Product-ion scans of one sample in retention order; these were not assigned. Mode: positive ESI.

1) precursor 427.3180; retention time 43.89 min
269.1599 / 100
409.4507 / 56
315.3340 / 32
287.2973 / 26
129.0709 / 21
185.1320 / 21
410.3300 / 12
111.0158 / 9
371.3213 / 6
217.2299 / 5
341.8380 / 5
351.3675 / 5
203.1233 / 4
381.3463 / 4
343.2183 / 4
277.2900 / 4
153.1237 / 3
221.2691 / 3
326.3234 / 3
309.3190 / 3
313.3803 / 3
345.1503 / 3
368.9707 / 3
297.1125 / 3
385.0481 / 3
307.3520 / 3
179.1406 / 3
211.1514 / 3

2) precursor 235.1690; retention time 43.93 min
217.0928 / 100
193.0173 / 100
179.0804 / 47
218.0001 / 30
189.1886 / 25
123.1227 / 22
177.1052 / 16
175.2045 / 16
192.1515 / 15
194.0438 / 12
121.0480 / 10
121.9846 / 9
176.1435 / 8
107.0746 / 5
148.0993 / 5
57.0801 / 5
81.0632 / 4
147.1388 / 4
142.9599 / 4
139.1084 / 3
148.9964 / 3
111.1234 / 3
167.1650 / 3
105.0682 / 3
127.0781 / 3
219.1622 / 2
95.0285 / 2
132.1149 / 2

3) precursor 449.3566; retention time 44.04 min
309.1753 / 100
308.1494 / 82
431.3806 / 74
140.9839 / 57
142.0068 / 54
291.2157 / 39
329.2513 / 33
290.2321 / 29
389.2937 / 26
85.1147 / 25
307.0789 / 25
289.2598 / 24
98.9080 / 18
166.9633 / 13
413.4101 / 12
432.4369 / 12
143.1160 / 12
391.4660 / 11
122.9805 / 10
361.2840 / 8
100.1392 / 8
351.3400 / 7
393.2968 / 7
84.0490 / 7
169.0324 / 5
319.2039 / 5
421.7134 / 5
149.0736 / 5

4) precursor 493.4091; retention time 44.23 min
448.3996 / 100
493.4077 / 20
475.3944 / 16
447.3186 / 14
476.4228 / 3
433.2553 / 3
409.0387 / 2

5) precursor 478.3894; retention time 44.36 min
433.3637 / 100
461.3148 / 12
460.2552 / 8
140.0875 / 4
432.3403 / 4

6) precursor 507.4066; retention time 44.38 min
489.5778 / 100
490.4954 / 16
409.1060 / 13
347.2383 / 10
447.4105 / 9
255.2125 / 8
423.2870 / 8
449.4361 / 7
498.4305 / 6
420.1860 / 6
243.0703 / 6
433.4789 / 6
225.0850 / 6
391.2540 / 6
259.1691 / 5
499.5289 / 5
425.3251 / 5
273.2266 / 5
445.5033 / 4
446.8078 / 4
225.9508 / 4
349.1302 / 3
465.4767 / 3
279.8688 / 3
419.3535 / 3
458.8220 / 3
426.4174 / 3
321.3534 / 3

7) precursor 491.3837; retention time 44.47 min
473.4973 / 100
446.3615 / 40
431.3498 / 20
474.4264 / 17
483.0827 / 11
417.3977 / 10
482.0397 / 8
445.4645 / 8
393.3148 / 7
391.3893 / 7
435.4553 / 7
433.4885 / 6
448.3203 / 5
271.2660 / 5
404.2952 / 5
443.2569 / 5
403.2464 / 5
122.9871 / 4
279.1957 / 4
335.3836 / 4
449.3997 / 4
211.1584 / 4
277.2175 / 4
455.3858 / 3
415.4529 / 3
195.1877 / 3
151.1134 / 3
141.1431 / 3

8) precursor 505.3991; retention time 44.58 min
487.4485 / 100
497.2078 / 56
488.5302 / 53
445.3626 / 26
448.3227 / 25
420.1949 / 21
461.4862 / 17
447.4051 / 14
195.1848 / 13
407.1840 / 12
193.1491 / 12
496.3359 / 11
251.0944 / 11
403.2272 / 11
428.8557 / 11
380.3665 / 11
399.7762 / 9
478.6842 / 9
470.2864 / 8
277.1996 / 8
419.4069 / 8
253.2816 / 7
443.2816 / 7
453.3794 / 7
179.2079 / 7
273.0341 / 6
462.2295 / 6
424.4606 / 6

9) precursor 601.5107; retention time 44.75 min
314.2740 / 100
313.2681 / 76
315.2732 / 63
345.2670 / 18
583.4504 / 12
271.2573 / 8
339.3083 / 8
270.1649 / 7
289.2647 / 7
269.2771 / 7
527.5773 / 6
133.0925 / 5
203.1766 / 5
584.4077 / 4
263.2256 / 4
239.1808 / 4
204.1583 / 3
257.3229 / 3
157.0723 / 3
565.4430 / 3
199.1673 / 3
225.1841 / 3
393.4034 / 3
201.1472 / 3
265.2211 / 2
187.1165 / 2
149.1587 / 2
136.9698 / 2

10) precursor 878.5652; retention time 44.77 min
287.0026 / 100
793.5800 / 89
820.6384 / 34
819.6150 / 27
860.7104 / 24
618.6403 / 15
791.6815 / 12
804.6782 / 11
792.5443 / 11
697.7612 / 11
599.6854 / 10
678.4925 / 9
639.2374 / 9
694.5301 / 8
867.3606 / 7
693.6785 / 6
485.4758 / 5
461.2526 / 5
376.0892 / 5
851.7269 / 5
536.8688 / 5
771.6842 / 5
756.4440 / 5
554.5410 / 5
579.6413 / 5
698.7010 / 4
577.4010 / 4
711.4968 / 4

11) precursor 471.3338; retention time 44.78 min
471.3343 / 100
330.1753 / 13
331.1777 / 7
329.1718 / 6
171.0048 / 2
189.0150 / 1
172.0096 / 1
469.3597 / 1
448.1145 / 1
419.7406 / 1
415.0232 / 1

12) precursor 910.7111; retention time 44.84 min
650.5279 / 100
893.6569 / 34
649.6547 / 29
892.8303 / 28
823.6016 / 26
851.5860 / 26
865.7917 / 26
648.6202 / 24
651.5290 / 23
825.3809 / 22
852.5928 / 21
626.5778 / 20
442.4396 / 20
793.6082 / 19
575.5522 / 19
285.1349 / 18
868.7235 / 17
543.5199 / 17
826.8435 / 14
829.3484 / 13
433.1283 / 12
725.7498 / 12
284.0152 / 11
807.1734 / 11
875.7645 / 11
684.5613 / 10
368.2560 / 10
610.9570 / 10

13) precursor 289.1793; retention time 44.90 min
271.1935 / 100
106.0992 / 20
135.0082 / 19
272.1913 / 16
202.1094 / 12
202.8885 / 12
207.0390 / 10
169.1096 / 10
124.1400 / 8
205.0533 / 8
193.1108 / 7
215.1192 / 7
122.9360 / 7
243.2264 / 6
119.0360 / 6
201.0929 / 6
109.1350 / 6
159.2091 / 5
228.1545 / 5
97.1048 / 5
227.1346 / 5
105.1248 / 4
273.1177 / 4
246.2825 / 4
259.1934 / 4
217.2604 / 4
247.2718 / 4
177.1489 / 3

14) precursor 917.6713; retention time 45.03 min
470.3701 / 100
471.3524 / 65
469.3444 / 61

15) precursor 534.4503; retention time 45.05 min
516.5277 / 100
517.5890 / 62
474.3535 / 26
528.4325 / 25
447.4578 / 22
525.4891 / 19
498.5336 / 14
402.9375 / 13
199.1163 / 13
327.3740 / 12
460.3869 / 12
477.9805 / 12
475.1981 / 11
265.2842 / 11
476.4197 / 11
343.2970 / 11
486.2725 / 10
459.3352 / 9
421.3143 / 9
513.4724 / 9
450.0521 / 8
428.5054 / 8
371.1485 / 8
229.0941 / 8
488.5097 / 8
490.1797 / 7
165.0828 / 7
453.4062 / 7

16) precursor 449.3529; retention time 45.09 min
149.0232 / 100
150.0265 / 72
151.0277 / 26
167.0321 / 5
346.7593 / 5
243.1502 / 4
229.7360 / 4
252.7335 / 4
92.0847 / 4

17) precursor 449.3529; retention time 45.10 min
141.0135 / 100
309.1502 / 90
142.0301 / 79
290.1617 / 79
291.1122 / 78
308.1598 / 75
85.0173 / 45
289.1430 / 29
99.0526 / 28
86.0286 / 20
143.0283 / 19
307.1178 / 19
431.2624 / 16
100.0809 / 13
148.9842 / 8
82.9691 / 6
149.9027 / 4
150.9794 / 4
168.0411 / 4
87.0504 / 4
287.9025 / 3
389.2602 / 3
83.9893 / 3
167.0822 / 2

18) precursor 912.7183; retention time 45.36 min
287.0074 / 100
853.4386 / 83
652.5762 / 82
827.4844 / 77
894.5457 / 74
855.7903 / 64
466.3182 / 57
651.7321 / 53
825.5948 / 53
793.6977 / 52
219.2179 / 51
445.4386 / 47
895.9081 / 45
877.7600 / 39
697.7292 / 38
809.6900 / 38
884.2267 / 36
854.6277 / 33
269.0729 / 31
507.3107 / 31
671.7703 / 31
792.7029 / 27
299.1504 / 27
895.2042 / 27
869.8172 / 26
774.7700 / 25
753.6913 / 24
717.9461 / 24

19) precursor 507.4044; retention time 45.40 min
489.5076 / 100
490.5317 / 24
471.4861 / 19
448.4421 / 13
447.4320 / 12
429.4104 / 7
381.3803 / 6
293.3145 / 6
253.1042 / 5
394.1998 / 5
431.7041 / 5
457.7531 / 4
222.9850 / 4
461.4742 / 4
472.4471 / 4
265.2547 / 4
462.5038 / 4
225.0495 / 4
498.9618 / 4
209.2065 / 4
323.0125 / 3
197.0750 / 3
451.1869 / 3
181.0624 / 3
420.3365 / 3
423.3877 / 3
240.9721 / 3
477.5670 / 3

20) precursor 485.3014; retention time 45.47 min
467.4293 / 100
468.3843 / 40
401.1851 / 21
429.2968 / 18
466.7389 / 16
395.2325 / 16
425.3034 / 12
441.7572 / 10
439.5186 / 10
397.1263 / 10
351.2718 / 10
391.1411 / 10
427.3521 / 9
347.1221 / 9
455.3670 / 9
312.2347 / 9
419.4814 / 8
387.2317 / 8
411.2754 / 7
377.7905 / 7
353.2562 / 7
235.2647 / 7
326.1771 / 6
365.2142 / 6
293.2868 / 6
357.3665 / 6
221.2220 / 6
289.2091 / 6

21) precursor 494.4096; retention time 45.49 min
439.2053 / 100
149.0240 / 48
288.8972 / 45
425.9464 / 41
342.0342 / 41
316.8274 / 41
470.5037 / 39
271.0783 / 37
351.2182 / 37
142.9406 / 34
115.9340 / 32

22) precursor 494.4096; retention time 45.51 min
449.4011 / 100
448.3394 / 18
476.4979 / 9
477.4988 / 8
439.3969 / 4

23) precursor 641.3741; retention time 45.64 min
517.5728 / 100
623.5532 / 81
624.5696 / 68
595.5176 / 12
611.1044 / 12
195.0894 / 12
545.0237 / 12
562.6423 / 11
557.1553 / 11
609.5623 / 10
509.3363 / 9
524.0023 / 9
165.1828 / 9
525.5298 / 8
552.0255 / 8
579.6900 / 8
470.3216 / 7
425.3157 / 7
313.3349 / 7
568.2930 / 7
274.0197 / 7
316.3257 / 7
527.9266 / 7
295.2819 / 7
341.2952 / 6
421.3507 / 6
267.2775 / 6
605.6625 / 5

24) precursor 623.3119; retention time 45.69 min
606.3008 / 100
267.2499 / 57
322.0386 / 45
605.5259 / 39
567.5084 / 16
371.1351 / 6
604.3287 / 5
563.5146 / 5
565.6477 / 4
339.2110 / 3
507.5472 / 3
579.4433 / 3
313.2508 / 3
614.6943 / 3
561.3362 / 3
341.2810 / 3
562.8375 / 3
385.1345 / 3
537.0919 / 2
540.5276 / 2
423.3042 / 2
588.5703 / 2
491.4228 / 2
556.7115 / 2
538.2321 / 2
511.4271 / 2

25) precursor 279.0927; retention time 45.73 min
205.0316 / 100
261.2186 / 51
149.0205 / 34
167.0262 / 19
243.1546 / 8
219.1196 / 6
163.0793 / 4
165.0351 / 4
237.0956 / 4
223.1469 / 4
121.0814 / 4
221.1736 / 4
220.2199 / 3
111.0583 / 3
124.9987 / 3
201.0446 / 3
169.1918 / 3
208.9797 / 2
177.1114 / 2
222.2699 / 2
233.2933 / 2
215.2486 / 2
196.0694 / 2

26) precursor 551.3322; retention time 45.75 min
469.3743 / 100
495.3983 / 15
533.4381 / 14
491.5313 / 4
239.1945 / 3

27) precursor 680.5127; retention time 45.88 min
184.0732 / 100
185.0768 / 28
186.0775 / 13

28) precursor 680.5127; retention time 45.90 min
183.9848 / 100
185.0148 / 30
186.0083 / 12
663.6126 / 3

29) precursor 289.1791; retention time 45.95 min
271.1584 / 100
232.9211 / 42
272.0403 / 42
106.0670 / 38
114.0313 / 24
219.2628 / 21
169.0198 / 18
273.1900 / 17
230.1104 / 16
111.0065 / 16
228.2868 / 15
95.0865 / 15
85.0353 / 14
253.2312 / 13
261.1147 / 11
200.2431 / 10
247.2219 / 9
180.0943 / 7
177.1813 / 6
229.0779 / 6
240.2548 / 5
175.0340 / 5
202.2216 / 4
176.2029 / 4
121.0229 / 4
93.0265 / 4
99.0889 / 3
71.0090 / 3

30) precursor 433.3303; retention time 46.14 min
275.0403 / 100
289.0587 / 95
141.0618 / 58
126.9424 / 50
148.9364 / 49
415.4076 / 29
85.0078 / 26
320.8885 / 25
293.1382 / 24
322.8831 / 19
307.2256 / 17
99.0451 / 11
416.3934 / 8
83.0936 / 4
210.8813 / 4
318.9540 / 3
397.4317 / 3
313.3675 / 3
405.3328 / 2
151.1042 / 2
391.4239 / 2

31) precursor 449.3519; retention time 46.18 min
149.0231 / 100
150.0267 / 62
151.0273 / 23
427.2760 / 7
367.0360 / 6
353.9849 / 5
190.0519 / 5

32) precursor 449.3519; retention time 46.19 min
290.1255 / 100
291.1005 / 91
140.9859 / 83
142.0322 / 68
289.0580 / 40
84.9567 / 30
309.2224 / 25
308.1533 / 23
99.0104 / 23
143.0205 / 20
86.0155 / 12
100.0158 / 12
148.9639 / 5
307.1388 / 5
431.4833 / 4
150.0365 / 3

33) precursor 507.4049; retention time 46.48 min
489.5476 / 100
471.5287 / 23
490.3854 / 22
433.4897 / 15
451.3771 / 11
447.4240 / 10
462.3409 / 9
449.3542 / 9
253.1471 / 9
448.4167 / 8
387.4192 / 8
267.2923 / 7
450.0789 / 7
463.4034 / 6
243.1959 / 6
410.3225 / 5
425.7891 / 5
421.7043 / 5
445.4512 / 5
465.6780 / 5
477.4083 / 5
224.8925 / 5
147.1814 / 4
309.3645 / 4
432.7751 / 4
431.3026 / 4
271.1431 / 4
375.2988 / 4

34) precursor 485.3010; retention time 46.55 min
467.4715 / 100
468.3787 / 40
425.3426 / 28
466.6862 / 28
439.4307 / 14
427.1971 / 13
357.0022 / 13
329.0704 / 12
361.3372 / 11
355.1977 / 10
478.1052 / 9
327.2843 / 9
353.6725 / 9
469.1915 / 8
370.4521 / 8
449.3208 / 8
450.4151 / 8
364.3160 / 7
128.8486 / 7
238.0719 / 7
194.0593 / 7
458.2106 / 7
407.1717 / 7
205.1841 / 7
377.2161 / 6
401.0770 / 6
400.1496 / 6
411.2838 / 6

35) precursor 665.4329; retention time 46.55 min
541.4767 / 100
647.4211 / 67
591.3607 / 47
535.2972 / 27
497.2390 / 25
146.9818 / 24
479.2370 / 18
439.2046 / 11
501.4787 / 8
184.0734 / 7
553.3109 / 7
422.0938 / 6
271.8436 / 6
326.9284 / 6
371.2095 / 5
472.9525 / 5
100.9580 / 5
246.1193 / 5
169.9413 / 5
176.9056 / 4

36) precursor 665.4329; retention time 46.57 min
647.5324 / 100
609.4272 / 35
541.6591 / 24
591.5103 / 13
540.6640 / 3
471.4862 / 2
553.3495 / 2

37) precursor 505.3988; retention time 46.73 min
488.5914 / 100
496.8416 / 97
365.3450 / 54
165.1358 / 47
459.5266 / 44
347.2776 / 42
345.1922 / 32
470.5269 / 30
463.5381 / 23
247.2856 / 23
445.3995 / 22
389.2890 / 22
460.5180 / 19
291.3053 / 14
448.2885 / 14
446.4683 / 14
464.2667 / 13
447.3869 / 13
387.4572 / 13
168.9316 / 10
418.4101 / 6

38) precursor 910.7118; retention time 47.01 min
650.6856 / 100
283.0626 / 70
910.7222 / 55
851.8575 / 27
649.6362 / 26
892.6332 / 23
826.6556 / 19
837.7151 / 18
825.6185 / 17
870.4966 / 15
894.3765 / 14
893.7714 / 13
284.0005 / 13
628.7771 / 13
551.5872 / 12
506.5189 / 11
476.4353 / 11
846.1251 / 11
537.3775 / 11
651.7806 / 9
794.7586 / 9
543.5868 / 9
643.7927 / 9
726.4923 / 8
636.5352 / 8
850.6742 / 8
806.1808 / 8
416.3203 / 7

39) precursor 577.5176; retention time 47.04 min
577.5111 / 100
265.1453 / 18
239.1511 / 9
321.1973 / 9
559.4727 / 4
503.5245 / 3
266.2368 / 3
247.3136 / 3
135.0194 / 2
151.0386 / 2
165.1151 / 1
148.9846 / 1
137.0168 / 1
237.2577 / 1
569.0350 / 1
560.4897 / 1
123.0656 / 1
240.2493 / 1
517.4504 / 1
191.1881 / 1
322.2863 / 1

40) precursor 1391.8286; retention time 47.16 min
1347.7588 / 100
764.6741 / 92
880.7726 / 76
617.8485 / 72
1246.0059 / 71
1061.5430 / 66
958.7444 / 58
1305.0641 / 44
1296.7296 / 43
1373.8718 / 38
1361.0344 / 37
651.8553 / 30
1356.4285 / 29
879.8667 / 28
1272.0686 / 26
1259.6239 / 21
628.8488 / 19
1208.0338 / 17

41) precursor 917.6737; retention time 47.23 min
470.3718 / 100
469.3874 / 59
471.3807 / 55
286.9025 / 3

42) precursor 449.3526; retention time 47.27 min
149.0230 / 100
150.0265 / 83
151.0281 / 32
449.3474 / 7
212.8788 / 4
102.1379 / 4
116.9753 / 4
105.9717 / 4

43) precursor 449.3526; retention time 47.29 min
290.1463 / 100
291.1195 / 96
141.0262 / 65
142.0513 / 49
289.2278 / 38
85.0745 / 22
99.0100 / 21
308.1565 / 20
309.1760 / 19
143.0469 / 15
100.1074 / 10
431.3650 / 9
148.9180 / 7
149.9656 / 4
307.1929 / 4
389.3938 / 3

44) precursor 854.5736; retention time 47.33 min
767.4791 / 100
183.9645 / 34
836.7225 / 13
795.7355 / 10
837.5228 / 9
725.1156 / 9
287.0378 / 8
796.7043 / 7
570.4535 / 7
599.5521 / 6
768.4249 / 5
702.7665 / 5
669.5880 / 5
655.7765 / 4
780.2720 / 4
794.5786 / 3
792.8774 / 3
845.8400 / 3
576.2770 / 2
805.2996 / 2
811.9551 / 2
671.4380 / 2
636.5439 / 2
756.6172 / 2

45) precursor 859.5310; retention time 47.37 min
282.9802 / 100
599.5316 / 35
577.5140 / 32
469.3663 / 9
413.2250 / 6
617.6163 / 6
264.9589 / 2

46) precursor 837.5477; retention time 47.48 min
652.6115 / 100
778.6236 / 23
819.5180 / 20
651.8839 / 15
726.7459 / 9
739.6318 / 6
763.6595 / 6
401.3192 / 6
802.8924 / 6
499.4029 / 5
577.5748 / 5
513.6686 / 5
667.6652 / 5
340.2522 / 4
481.3141 / 4
705.6061 / 4
654.7913 / 3
555.4030 / 3
265.2726 / 3
693.2463 / 3
713.5935 / 3
391.1224 / 3
498.3358 / 3
612.5141 / 3
314.3557 / 3
820.3813 / 3
808.0444 / 3
653.4359 / 2

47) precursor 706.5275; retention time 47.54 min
183.9502 / 100
184.9370 / 20
186.0033 / 11
706.5304 / 4
688.4854 / 4
646.6254 / 3
689.4924 / 3

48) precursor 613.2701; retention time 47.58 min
596.1942 / 100
239.1998 / 42
327.2694 / 22
340.0168 / 21
594.8626 / 6
593.7503 / 3

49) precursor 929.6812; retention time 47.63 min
286.9899 / 100
483.3429 / 78
469.3272 / 72
633.8038 / 7
369.1615 / 7
598.5970 / 6
323.3737 / 6
197.9106 / 6
161.0118 / 6
116.8954 / 6
693.8003 / 6
194.0411 / 6
412.0154 / 5

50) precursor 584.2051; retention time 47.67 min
237.0792 / 100
239.0757 / 55
238.0796 / 33
313.0948 / 7
311.0975 / 5

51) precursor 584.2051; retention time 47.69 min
535.1673 / 100
237.0473 / 17
239.0343 / 12
534.3620 / 8
238.0427 / 6
373.1102 / 5
567.5347 / 3
313.0708 / 2
533.3989 / 2
566.6784 / 2

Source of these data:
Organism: Homo sapiens
Instrument: LTQ Orbitrap Velos
Sample: time: 0 hours; material: Calu-3 2B4 cells; method: lipidomics, positive mode; treatment: mock infection
Dataset: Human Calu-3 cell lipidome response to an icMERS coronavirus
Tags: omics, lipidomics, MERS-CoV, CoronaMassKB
